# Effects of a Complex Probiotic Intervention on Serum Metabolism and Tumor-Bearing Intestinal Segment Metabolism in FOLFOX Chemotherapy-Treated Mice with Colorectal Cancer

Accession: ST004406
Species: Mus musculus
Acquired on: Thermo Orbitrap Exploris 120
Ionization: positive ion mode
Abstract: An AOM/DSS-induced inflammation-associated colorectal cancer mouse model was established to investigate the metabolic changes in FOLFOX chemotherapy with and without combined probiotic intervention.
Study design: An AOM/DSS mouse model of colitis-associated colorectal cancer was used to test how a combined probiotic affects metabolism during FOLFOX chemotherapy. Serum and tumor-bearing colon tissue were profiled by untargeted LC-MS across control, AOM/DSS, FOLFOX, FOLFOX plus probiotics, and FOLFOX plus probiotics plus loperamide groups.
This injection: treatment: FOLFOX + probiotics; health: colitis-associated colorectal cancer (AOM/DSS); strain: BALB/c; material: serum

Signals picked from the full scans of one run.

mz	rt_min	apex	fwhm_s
381.044	3.78	7.9e4	5
584.473	3.78	6.9e4	8
266.076	3.79	1.3e6	4
286.151	3.79	1.2e6	3
416.117	3.79	8.0e5	3
188.992	3.79	6.4e5	4
276.144	3.79	6.1e5	3
282.050	3.79	5.3e5	4
140.002	3.79	4.9e5	41
400.196	3.79	1.8e5	5
190.119	3.79	1.4e5	11
205.086	3.79	1.3e5	19
302.160	3.80	2.3e6	3
175.108	3.80	4.6e5	3
225.207	3.80	4.5e5	81
106.050	3.80	4.1e5	12
388.160	3.80	2.3e5	2
188.176	3.80	1.7e5	41
184.980	3.80	1.5e5	3
98.071	3.80	1.3e5	51
87.055	3.80	1.3e5	47
95.060	3.80	1.0e5	10
213.022	3.80	9.4e4	7
276.018	3.80	7.8e4	9
192.044	3.80	7.4e4	6
304.061	3.80	7.3e4	14
173.103	3.80	6.3e4	11
141.066	3.80	5.7e4	97
110.108	3.80	5.5e4	9
188.103	3.80	5.3e4	5
76.076	3.80	5.1e4	26
760.583	3.80	4.9e4	11
173.071	3.80	4.8e4	54
628.500	3.80	4.3e4	45
216.063	3.81	8.3e5	3
185.032	3.81	7.8e5	9
152.032	3.81	3.3e5	8
238.045	3.81	3.2e5	2
260.027	3.81	2.9e5	2
430.162	3.81	2.2e5	15
198.053	3.81	1.1e5	2
207.014	3.81	1.0e5	10
167.022	3.81	8.7e4	9
171.088	3.81	7.0e4	25
212.101	3.81	6.0e4	5
177.025	3.81	6.0e4	15
136.048	3.81	5.4e4	15
273.043	3.81	5.1e4	7
332.170	3.82	1.2e6	3
359.125	3.82	4.5e5	20
172.083	3.82	2.2e5	4
375.099	3.82	1.7e5	19
224.103	3.82	1.3e5	2
402.098	3.82	1.0e5	12
365.106	3.82	8.3e4	5
457.162	3.82	6.6e4	13
295.025	3.82	4.9e4	6
180.979	3.82	4.7e4	18
103.087	3.82	4.2e4	96
289.072	3.84	6.0e4	18
140.057	3.84	5.6e4	5
168.946	3.84	5.2e4	18
315.087	3.84	4.9e4	18
130.058	3.84	4.9e4	5
292.127	3.84	4.5e4	19
288.144	3.85	1.2e6	3
192.098	3.85	2.9e5	9
141.077	3.85	1.4e5	20
298.000	3.85	5.6e4	6
234.918	3.85	5.3e4	17
255.065	3.85	5.2e4	3
233.915	3.85	4.2e4	37
176.103	3.86	8.0e5	8
159.077	3.86	2.7e5	8
147.070	3.86	2.1e5	7
310.154	3.86	9.0e4	7
198.085	3.88	4.8e5	7
383.204	3.88	4.3e5	6
171.096	3.88	3.2e5	14
113.082	3.88	2.4e5	20
214.059	3.88	1.2e5	7
203.139	3.88	1.0e5	12
382.057	3.88	6.6e4	4
276.144	3.89	2.9e6	2
154.074	3.89	2.8e6	5
148.061	3.89	2.0e6	5
175.119	3.89	1.7e6	20
357.213	3.89	6.2e5	4
136.064	3.89	3.8e5	4
707.420	3.89	2.6e5	7
89.055	3.89	2.1e5	4
220.020	3.89	1.3e5	6
157.061	3.89	1.3e5	7
107.065	3.89	1.3e5	4
214.006	3.89	1.2e5	6
198.038	3.89	1.2e5	5
96.056	3.89	9.7e4	20
388.071	3.89	9.0e4	6
192.024	3.89	8.1e4	4
366.089	3.89	8.0e4	4
446.136	3.89	7.3e4	13
114.077	3.89	6.6e4	20
153.071	3.89	6.3e4	4
360.075	3.89	6.2e4	4
149.058	3.89	4.4e4	3
157.083	3.91	7.5e5	19
290.136	3.91	1.3e5	7
309.129	3.91	1.1e5	5
159.088	3.91	8.9e4	19
91.050	3.91	8.5e4	19
153.088	3.91	4.1e4	17
334.186	3.92	2.8e6	3
247.093	3.92	2.1e5	2
218.125	3.92	1.9e5	3
139.062	3.92	1.1e5	39
165.066	3.92	4.5e4	43
156.102	3.93	2.0e5	4
269.075	3.93	1.1e5	3
97.051	3.93	8.1e4	18
376.197	3.93	5.3e4	3
256.095	3.95	6.4e5	5
278.077	3.95	4.1e5	3
294.051	3.95	1.4e5	3
320.134	3.95	1.2e5	4
266.160	3.95	8.3e4	4
272.172	3.95	8.1e4	3
330.098	3.95	4.5e4	18
184.073	3.96	8.1e5	2
288.088	3.96	1.3e5	19
260.172	3.96	9.9e4	6
265.116	3.96	8.3e4	19
198.124	3.96	7.2e4	96
310.236	3.96	5.3e4	17
302.103	3.96	4.5e4	19
222.080	3.97	5.5e5	3
303.130	3.97	5.8e4	4
219.098	3.99	2.1e5	5
468.293	4.00	3.0e5	5
270.109	4.00	9.2e4	9
252.157	4.00	6.5e4	18
338.145	4.00	6.4e4	7
262.982	4.00	6.2e4	19
271.093	4.00	4.9e4	9
213.124	4.02	3.7e5	6
245.113	4.02	2.6e5	3
263.112	4.02	1.9e5	3
121.069	4.02	1.4e5	4
197.140	4.02	1.2e5	19
308.091	4.02	1.2e5	3
285.094	4.02	9.6e4	3
212.103	4.02	9.0e4	3
242.127	4.02	6.6e4	3
158.165	4.02	6.0e4	19
314.124	4.03	7.6e5	5
286.140	4.03	2.3e5	4
252.098	4.03	1.5e5	10
316.188	4.03	7.4e4	17
285.167	4.03	6.2e4	5
103.123	4.03	4.4e4	18
89.107	4.03	4.4e4	18
246.156	4.04	3.7e5	5
250.178	4.04	1.9e5	20
301.141	4.04	1.2e5	19
266.173	4.04	1.2e5	19
107.967	4.04	1.0e5	19
429.211	4.04	9.6e4	19
227.114	4.07	6.3e5	5
281.049	4.07	1.7e5	18
245.125	4.07	1.6e5	4
249.096	4.07	1.3e5	3
210.088	4.07	7.4e4	4
229.119	4.09	1.9e6	4
122.081	4.09	7.1e5	17
174.135	4.09	4.0e5	3
289.126	4.09	4.0e5	17
275.135	4.09	1.9e5	2
133.097	4.09	1.3e5	20
137.108	4.09	1.2e5	20
255.145	4.09	1.0e5	3
156.077	4.10	1.2e6	10
374.145	4.10	1.0e5	3
244.093	4.10	5.5e4	3
249.108	4.11	1.5e5	10
188.055	4.11	1.3e5	6
231.098	4.11	1.2e5	10
262.103	4.11	1.0e5	14
295.095	4.11	6.7e4	6
82.065	4.11	4.5e4	39
205.082	4.13	9.3e5	6
310.176	4.13	4.6e5	5
133.061	4.13	4.0e5	6
137.983	4.13	3.8e5	3
146.981	4.13	2.5e5	57
338.342	4.13	1.9e5	6
134.045	4.13	1.6e5	5
257.933	4.13	1.4e5	3
226.180	4.13	1.4e5	99
277.180	4.13	1.3e5	3
218.975	4.13	9.2e4	5
340.865	4.13	7.3e4	5
88.039	4.13	6.9e4	7
234.185	4.13	6.3e4	5
482.406	4.13	4.7e4	54
142.939	4.14	7.1e5	5
144.982	4.14	5.6e5	58
276.196	4.14	5.1e5	6
158.913	4.14	1.9e5	5
220.916	4.14	1.4e5	3
240.906	4.14	9.2e4	5
212.165	4.14	8.1e4	90
191.066	4.14	5.0e4	4
128.071	4.15	1.5e6	32
333.140	4.15	6.3e5	3
262.888	4.15	5.7e5	6
278.862	4.15	3.3e5	6
144.066	4.15	3.1e5	34
288.253	4.15	2.5e5	7
244.191	4.15	1.1e5	97
414.786	4.15	7.7e4	5
294.836	4.15	6.1e4	5
230.175	4.15	5.9e4	91
100.039	4.15	5.0e4	18
84.044	4.16	1.6e6	7
226.084	4.16	6.7e5	6
298.101	4.16	4.4e5	5
382.837	4.16	3.0e5	5
398.812	4.16	2.5e5	5
242.079	4.16	2.3e5	6
259.093	4.16	2.1e5	4
309.129	4.16	1.9e5	4
336.087	4.16	1.6e5	3
175.071	4.16	1.6e5	9
114.055	4.16	1.3e5	97
496.340	4.16	1.3e5	6
518.761	4.16	1.0e5	5
502.787	4.16	9.9e4	5
213.087	4.16	8.9e4	4
155.046	4.16	8.7e4	44
132.066	4.16	8.5e4	13
524.371	4.16	8.5e4	6
202.071	4.16	7.8e4	5
182.081	4.16	7.4e4	93
166.054	4.16	7.0e4	7
420.794	4.16	6.9e4	7
703.575	4.16	5.5e4	8
168.066	4.16	4.9e4	5
89.035	4.16	4.8e4	11
256.094	4.16	4.7e4	5
137.046	4.16	4.7e4	49
364.063	4.16	4.5e4	4
188.092	4.16	4.2e4	42
540.743	4.16	4.2e4	5
786.602	4.16	4.2e4	14
235.093	4.18	4.1e5	4
337.143	4.18	1.7e5	93
148.074	4.18	1.6e5	8
284.870	4.18	1.5e5	6
166.086	4.18	1.4e5	107
300.844	4.18	1.1e5	6
305.146	4.18	9.8e4	3
142.061	4.18	8.7e4	13
404.819	4.18	8.6e4	5
126.066	4.18	5.4e4	63
150.059	4.18	5.0e4	26
143.045	4.18	4.8e4	9
194.102	4.18	4.8e4	37
164.921	4.19	2.0e5	11
365.174	4.19	1.7e5	10
314.075	4.19	8.5e4	5
111.067	4.19	6.9e4	21
306.852	4.19	6.6e4	5
322.826	4.19	5.0e4	6
180.895	4.20	1.3e5	16
285.120	4.20	9.2e4	9
187.083	4.20	5.1e4	8
285.131	4.20	4.8e4	4
159.088	4.20	4.6e4	20
232.141	4.22	1.3e6	7
174.135	4.22	3.0e5	10
233.113	4.22	2.3e5	4
247.129	4.22	1.9e5	6
443.237	4.22	5.7e4	4
163.050	4.22	5.5e4	61
351.159	4.23	3.3e5	10
180.088	4.23	3.3e5	4
203.139	4.23	7.4e4	11
112.062	4.23	4.7e4	97
196.869	4.23	4.5e4	23
327.080	4.24	8.3e5	3
305.098	4.24	5.5e5	3
173.021	4.24	1.4e5	11
185.032	4.24	7.6e4	20
98.984	4.24	5.9e4	12
216.985	4.24	5.0e4	12
212.043	4.26	2.8e5	4
174.099	4.26	1.5e5	14
186.099	4.26	1.4e5	13
188.176	4.26	1.2e5	60
211.192	4.26	6.3e4	65
426.247	4.27	6.0e5	5
266.160	4.27	1.3e5	5
290.146	4.27	8.1e4	5
253.203	4.27	6.4e4	62
304.162	4.28	6.6e5	3
429.211	4.30	5.6e4	30
597.786	4.31	2.8e5	5
407.229	4.31	7.1e4	49
322.071	4.31	5.2e4	4
290.130	4.31	5.2e4	15
265.116	4.31	5.0e4	41
608.777	4.31	4.2e4	3
107.967	4.32	5.3e4	41
775.082	4.32	4.9e4	9
272.172	4.34	1.7e5	6
204.134	4.34	1.1e5	8
156.065	4.34	4.6e4	24
134.967	4.34	4.3e4	30
276.625	4.34	4.1e4	3
140.093	4.35	6.2e5	20
289.126	4.35	6.1e5	18
551.239	4.35	1.2e5	5
168.077	4.35	8.5e4	78
369.225	4.37	4.0e5	5
775.417	4.37	4.4e4	7
198.135	4.38	1.8e5	5
156.068	4.38	1.1e5	4
777.869	4.38	9.3e4	3
156.949	4.38	7.9e4	29
128.954	4.38	7.7e4	33
408.180	4.38	7.2e4	99
172.923	4.38	5.5e4	34
269.115	4.39	1.6e5	7
537.223	4.39	1.3e5	6
123.067	4.39	4.7e4	21
158.104	4.42	1.0e5	17
577.765	4.42	7.1e4	5
277.103	4.42	5.7e4	8
288.167	4.42	5.0e4	5
404.176	4.43	4.3e4	5
712.832	4.46	5.0e5	4
337.172	4.46	4.2e5	13
662.308	4.46	3.9e5	3
332.193	4.46	7.9e4	10
724.324	4.46	6.1e4	2
239.187	4.46	6.0e4	46
144.928	4.46	5.6e4	36
225.124	4.48	6.7e4	17
405.162	4.48	5.6e4	3
675.837	4.49	6.3e4	5
783.335	4.53	3.8e5	3
791.847	4.53	2.2e5	4
794.325	4.53	1.8e5	3
233.150	4.54	1.2e6	3
740.359	4.54	1.8e5	3
790.882	4.54	1.8e5	5
527.590	4.54	6.1e4	3
200.041	4.54	4.6e4	32
806.852	4.56	4.6e4	3
770.345	4.57	1.1e6	5
831.860	4.57	8.3e5	4
861.385	4.57	6.0e5	3
359.125	4.57	2.6e5	35
781.336	4.57	2.0e5	5
842.850	4.57	1.9e5	4
839.846	4.57	1.7e5	4
375.099	4.57	1.6e5	19
430.162	4.57	1.2e5	13
870.429	4.57	1.1e5	3
582.254	4.57	1.1e5	3
850.836	4.57	9.6e4	4
386.124	4.57	9.5e4	35
402.098	4.57	9.1e4	19
295.150	4.57	9.0e4	13
853.841	4.57	7.3e4	3
288.088	4.57	7.2e4	40
789.325	4.57	6.2e4	3
280.092	4.57	5.4e4	5
291.155	4.57	4.9e4	22
304.061	4.57	4.8e4	38
281.049	4.58	2.1e5	17
883.897	4.58	1.3e5	3
142.035	4.58	8.5e4	87
205.118	4.58	4.4e4	14
263.038	4.58	4.2e4	20
798.341	4.59	1.1e5	5
937.149	4.59	8.1e4	3
297.022	4.59	6.2e4	21
246.134	4.59	4.5e4	72
316.979	4.59	4.3e4	31
898.920	4.61	1.9e6	4
110.071	4.61	1.7e6	18
606.943	4.61	6.2e5	4
599.615	4.61	5.2e5	4
909.911	4.61	2.0e5	5
318.203	4.61	1.0e5	7
266.173	4.61	9.4e4	88
818.334	4.61	8.0e4	4
446.136	4.61	5.9e4	16
196.072	4.61	5.2e4	43
252.157	4.61	5.1e4	43
